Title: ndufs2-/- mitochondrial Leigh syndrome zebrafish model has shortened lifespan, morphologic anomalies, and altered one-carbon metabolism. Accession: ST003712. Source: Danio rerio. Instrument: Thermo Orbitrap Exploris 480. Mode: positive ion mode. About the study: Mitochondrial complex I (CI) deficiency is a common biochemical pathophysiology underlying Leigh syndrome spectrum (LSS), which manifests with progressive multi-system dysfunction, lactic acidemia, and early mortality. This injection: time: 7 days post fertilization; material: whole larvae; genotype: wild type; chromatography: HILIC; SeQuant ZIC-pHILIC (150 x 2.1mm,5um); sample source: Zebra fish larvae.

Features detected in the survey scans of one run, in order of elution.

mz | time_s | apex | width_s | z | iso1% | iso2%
318.076 | 286 | 1.5e5 | 10 | - | - | -
318.087 | 286 | 1.4e5 | 17 | - | - | -
614.172 | 286 | 1.2e5 | 19 | - | - | -
117.114 | 286 | 8.1e4 | 53 | - | - | -
166.055 | 286 | 8.0e4 | 10 | - | - | -
359.193 | 286 | 7.0e4 | 14 | - | - | -
184.057 | 286 | 6.7e4 | 14 | - | - | -
175.002 | 288 | 1.4e6 | 6 | - | - | -
195.099 | 288 | 1.2e6 | 6 | - | - | -
319.079 | 288 | 4.5e5 | 19 | 1 | 13 | -
129.102 | 288 | 3.0e5 | 56 | - | - | -
193.060 | 288 | 1.5e5 | 17 | - | - | -
126.066 | 288 | 1.3e5 | 17 | - | - | -
121.040 | 288 | 1.2e5 | 9 | - | - | -
652.133 | 288 | 1.0e5 | 19 | - | - | -
197.104 | 288 | 7.4e4 | 11 | - | - | -
254.089 | 289 | 1.3e6 | 16 | - | - | -
279.086 | 289 | 9.7e5 | 17 | 1 | 13 | -
218.139 | 289 | 8.4e5 | 6 | - | - | -
313.126 | 289 | 8.3e5 | 16 | - | - | -
210.063 | 289 | 4.4e5 | 13 | - | - | -
180.052 | 289 | 2.0e5 | 11 | - | - | -
672.394 | 289 | 1.6e5 | 19 | 1 | 49 | -
608.218 | 289 | 1.2e5 | 10 | - | - | -
908.266 | 289 | 7.5e4 | 7 | - | - | -
138.043 | 291 | 8.1e5 | 7 | - | - | -
278.093 | 291 | 4.8e5 | 13 | - | - | -
335.053 | 291 | 3.1e5 | 16 | - | - | -
207.075 | 291 | 2.1e5 | 14 | - | - | -
432.138 | 291 | 1.8e5 | 10 | - | - | -
534.188 | 291 | 1.3e5 | 10 | - | - | -
226.777 | 291 | 1.1e5 | 10 | - | - | -
258.060 | 291 | 1.1e5 | 20 | - | - | -
731.352 | 291 | 1.1e5 | 14 | - | - | -
216.087 | 291 | 1.1e5 | 19 | - | - | -
618.201 | 291 | 7.7e4 | 16 | - | - | -
283.176 | 291 | 7.6e4 | 26 | - | - | -
273.085 | 292 | 9.6e5 | 10 | 1 | 13 | -
171.132 | 292 | 8.7e5 | 12 | - | - | -
629.147 | 292 | 8.2e5 | 17 | 1 | 38 | 14
